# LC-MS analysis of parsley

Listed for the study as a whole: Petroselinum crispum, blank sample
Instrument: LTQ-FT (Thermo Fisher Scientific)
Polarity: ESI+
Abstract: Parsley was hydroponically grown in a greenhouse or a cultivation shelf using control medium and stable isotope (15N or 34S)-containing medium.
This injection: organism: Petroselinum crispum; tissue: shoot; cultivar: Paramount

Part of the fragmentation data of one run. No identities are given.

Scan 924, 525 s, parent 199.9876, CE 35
158.8898 100

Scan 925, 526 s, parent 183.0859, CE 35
141.8923 100
147.0515 9
165.0272 19

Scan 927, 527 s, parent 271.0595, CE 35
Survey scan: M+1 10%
119.0911 8
121.0436 8
144.9400 5
147.1194 4
152.9336 100
154.0726 5
161.0675 4
163.0271 12
175.0529 7
185.0606 7
201.2375 5
202.9005 87
209.9654 7
211.1056 6
211.9219 18
215.0800 8
224.9859 26
227.0180 5
228.9514 53
229.9695 22
234.2073 8
235.0361 9
239.0025 5
242.0999 8
243.1769 20
253.1767 63

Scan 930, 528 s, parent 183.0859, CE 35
141.8445 100
146.9924 10
165.0520 19

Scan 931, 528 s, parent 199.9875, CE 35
158.8076 100

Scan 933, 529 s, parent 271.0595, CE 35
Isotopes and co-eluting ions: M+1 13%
118.9611 4
121.0224 2
145.1867 3
153.0062 47
154.0471 2
187.0915 2
203.0647 29
211.0640 3
211.9944 2
225.0310 7
229.0570 18
230.0287 9
234.1144 2
235.1161 3
243.1154 5
253.1770 23
271.0557 100

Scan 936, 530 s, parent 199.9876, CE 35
158.9018 100

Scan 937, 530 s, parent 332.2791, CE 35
110.8961 6
174.8246 5
233.7571 6
252.1157 4
255.2407 5
256.2150 6
269.0341 14
273.8410 5
286.1068 20
286.9877 26
291.0599 29
292.1166 4
296.2469 10
304.3271 22
304.9678 5
313.9799 100
315.3072 11
317.2029 7

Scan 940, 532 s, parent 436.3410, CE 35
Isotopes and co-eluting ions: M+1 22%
148.9921 5
390.4765 22
391.1253 100

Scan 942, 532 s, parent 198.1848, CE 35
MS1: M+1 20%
68.9812 48
70.9846 12
71.9669 24
79.0157 18
80.9791 49
82.9123 100
83.9628 6
84.9934 9
85.9990 19
93.0005 45
95.0078 51
97.0279 98
99.9120 41
104.8616 4
107.0428 61
108.9747 12
111.0623 39
113.9514 37
121.0474 55
123.0254 6
125.0952 17
128.0920 37
135.0544 9
137.9377 6
139.0666 11
142.0752 7
153.9573 5
156.1226 14
156.9581 11
163.0081 21
180.1574 26
181.1933 6

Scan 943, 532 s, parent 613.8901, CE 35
355.1021 100
357.1924 75
358.0812 44
554.4628 95
572.5846 51

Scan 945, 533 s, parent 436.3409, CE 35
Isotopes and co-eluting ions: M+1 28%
390.9245 100

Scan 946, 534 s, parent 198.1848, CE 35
66.9376 17
69.0355 44
70.9748 17
72.0505 22
79.0216 17
81.0109 43
82.8945 100
84.9249 11
85.9695 17
93.0261 45
95.0442 43
97.0302 83
99.8893 41
106.9660 43
108.9496 12
110.1094 8
111.0009 22
114.0368 31
120.9898 63
123.1128 11
124.1043 11
125.0758 14
128.1218 32
135.0849 9
138.0134 6
138.9736 10
142.1466 8
154.0587 5
156.0954 15
156.8782 10
163.1499 14
180.0549 24
181.1387 4

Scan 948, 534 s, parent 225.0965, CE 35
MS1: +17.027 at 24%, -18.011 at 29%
100.0536 5
104.9501 23
122.9328 8
137.1366 9
147.0009 23
162.9473 4
165.0667 12
167.1248 7
179.0182 16
182.9077 16
183.9816 90
188.9758 18
197.2378 11
201.9848 8
204.8669 5
207.0842 100
208.1216 44
209.0733 78
210.0699 5
210.9597 5

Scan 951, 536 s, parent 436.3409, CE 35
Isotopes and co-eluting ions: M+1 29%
390.4032 17
391.0116 100

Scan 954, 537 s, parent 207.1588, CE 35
88.9688 22
128.8846 6
132.9810 52
145.0358 35
146.9324 6
151.0306 100
179.0905 5
189.0025 29

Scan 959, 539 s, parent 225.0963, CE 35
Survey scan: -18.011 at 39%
104.9517 24
123.0217 6
124.9258 5
147.1299 6
155.0441 6
179.2161 22
182.8053 22
183.9159 82
189.1421 26
195.1195 6
197.2395 12
207.0827 100
208.0080 29
209.0475 52

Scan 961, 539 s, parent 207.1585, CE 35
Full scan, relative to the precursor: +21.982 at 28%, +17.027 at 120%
88.8868 21
128.9818 9
133.0741 53
145.0548 35
147.0103 6
151.1085 100
189.1265 37

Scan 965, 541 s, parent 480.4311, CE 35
288.0145 45
318.9975 34
378.8908 52
392.9079 34
394.1830 39
399.7343 64
421.8291 84
434.3392 39
435.3681 55
438.9687 100
444.5056 14
452.9392 37
462.2408 90
462.8635 13

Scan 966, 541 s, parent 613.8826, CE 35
253.0670 49
267.1638 28
270.2762 35
355.0221 100
357.3421 91
359.2170 80
577.7410 79
597.1235 42

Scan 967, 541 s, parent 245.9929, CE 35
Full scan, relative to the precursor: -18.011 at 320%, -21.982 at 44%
189.0535 4
199.0847 6
200.1078 100
202.1405 5
204.9310 60
217.2670 6
218.0935 20
228.1628 17
229.0658 21

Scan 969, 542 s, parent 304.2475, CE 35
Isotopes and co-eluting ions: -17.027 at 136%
199.0925 19
203.1285 5
218.8103 4
258.0464 6
259.0588 14
261.9474 9
262.9767 100
263.8268 15
280.7633 26
286.3329 86
287.0487 66

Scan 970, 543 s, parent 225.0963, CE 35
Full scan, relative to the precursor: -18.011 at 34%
95.0573 8
133.0244 4
147.0739 18
155.0377 5
161.1361 5
165.0672 6
167.0248 6
179.0496 8
182.8956 19
183.8946 68
189.2024 21
197.0453 4
201.7674 5
207.0204 100
208.0818 30
209.1451 31

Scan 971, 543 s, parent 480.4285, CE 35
146.0740 65
160.8893 53
267.1859 29
387.7943 45
437.0925 100
438.7699 65
453.1072 29
461.9126 81
463.2494 44

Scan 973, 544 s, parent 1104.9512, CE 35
1086.2526 100

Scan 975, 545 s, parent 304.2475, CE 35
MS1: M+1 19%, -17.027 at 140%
199.0432 15
203.2103 5
258.2990 7
258.9803 8
262.8680 70
263.8218 9
280.7684 6
285.9866 38
286.8875 100

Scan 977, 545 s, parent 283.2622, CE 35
80.9821 5
83.0277 6
94.9536 25
97.0635 8
107.0786 5
109.0009 16
111.0906 4
121.0328 14
123.0440 12
135.0705 23
137.0023 9
139.0604 5
148.9865 23
151.1322 5
154.8451 6
163.1254 6
164.9819 8
177.1313 9
184.9909 8
191.0404 4
225.1296 6
237.0673 23
239.2966 5
240.9904 9
241.9002 10
247.2274 60
255.0815 4
265.2104 100
266.8889 18

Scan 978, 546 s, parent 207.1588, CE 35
88.9918 19
129.0594 7
133.0094 50
145.0011 28
146.9447 7
151.0049 100
189.0208 38

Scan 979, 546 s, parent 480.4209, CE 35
348.2181 26
381.3912 26
423.4594 100
424.8576 29
426.7407 43
434.4917 92
435.4547 31
439.0410 28
448.8073 30
452.7856 31
462.3782 40
469.7317 33

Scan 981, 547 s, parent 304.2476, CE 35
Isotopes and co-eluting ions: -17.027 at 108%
199.0192 8
203.2205 6
218.8918 5
227.1677 5
240.7366 5
257.8602 5
258.9221 15
262.8791 58
264.0137 11
283.2281 5
286.0218 13
286.8542 100

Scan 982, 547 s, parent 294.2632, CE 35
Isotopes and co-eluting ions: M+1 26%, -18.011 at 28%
249.0729 100
276.0871 5

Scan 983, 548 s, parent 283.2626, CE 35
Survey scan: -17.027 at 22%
93.0139 5
95.0114 18
96.9844 5
109.1141 15
120.9854 9
123.1252 4
134.9886 19
148.9549 10
151.1539 8
162.9763 8
164.8874 6
177.0908 7
191.0961 6
223.2736 4
237.1436 24
242.0926 15
247.2585 43
265.1718 100
266.8463 9

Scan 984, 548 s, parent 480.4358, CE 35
245.9562 69
390.1625 100
421.0607 41
433.8042 15
435.0986 82
439.0225 60
452.6628 31
456.1826 66

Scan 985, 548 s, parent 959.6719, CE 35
569.9563 57
903.8163 100

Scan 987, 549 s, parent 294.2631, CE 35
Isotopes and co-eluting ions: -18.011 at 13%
248.9119 100
252.8277 4
275.8229 4

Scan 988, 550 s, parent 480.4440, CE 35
334.9771 22
371.9476 11
375.2691 12
405.9964 41
420.9551 100
434.1901 31
435.0233 11
435.9685 12
437.9325 38
438.6892 31
439.3071 17
460.8978 41
461.9344 15
463.0163 73

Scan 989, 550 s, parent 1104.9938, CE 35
990.6519 100

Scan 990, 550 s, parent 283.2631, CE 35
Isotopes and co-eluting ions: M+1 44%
95.0125 8
109.0548 9
120.9877 4
135.0864 9
149.1188 5
163.1748 4
237.0641 5
241.9559 100
247.3057 18
265.1835 41
267.2426 6

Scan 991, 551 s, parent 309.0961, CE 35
97.0197 8
98.9169 7
108.9153 5
126.9927 100
144.9557 11
147.0040 31
165.0199 33
168.9693 8
183.0671 6
185.1561 6
196.9066 13
198.9754 6
200.9308 10
203.0624 18
209.1175 9
210.8859 7
213.0977 5
217.1689 5
225.0060 5
227.2344 7
231.0210 15
239.1859 9
243.2445 8
245.1848 11
248.9496 6
251.0341 5
255.1340 6
263.0483 34
264.0533 7
267.9416 18
281.2836 8
290.2122 25
291.1195 49
294.1316 8
299.8311 6

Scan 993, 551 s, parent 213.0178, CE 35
83.0121 5
87.9581 10
94.9730 6
97.0941 4
147.1236 4
153.0892 7
155.0154 7
166.8326 90
169.0170 16
171.1246 9
172.0479 21
177.1024 24
183.1247 8
185.1317 8
195.1107 100
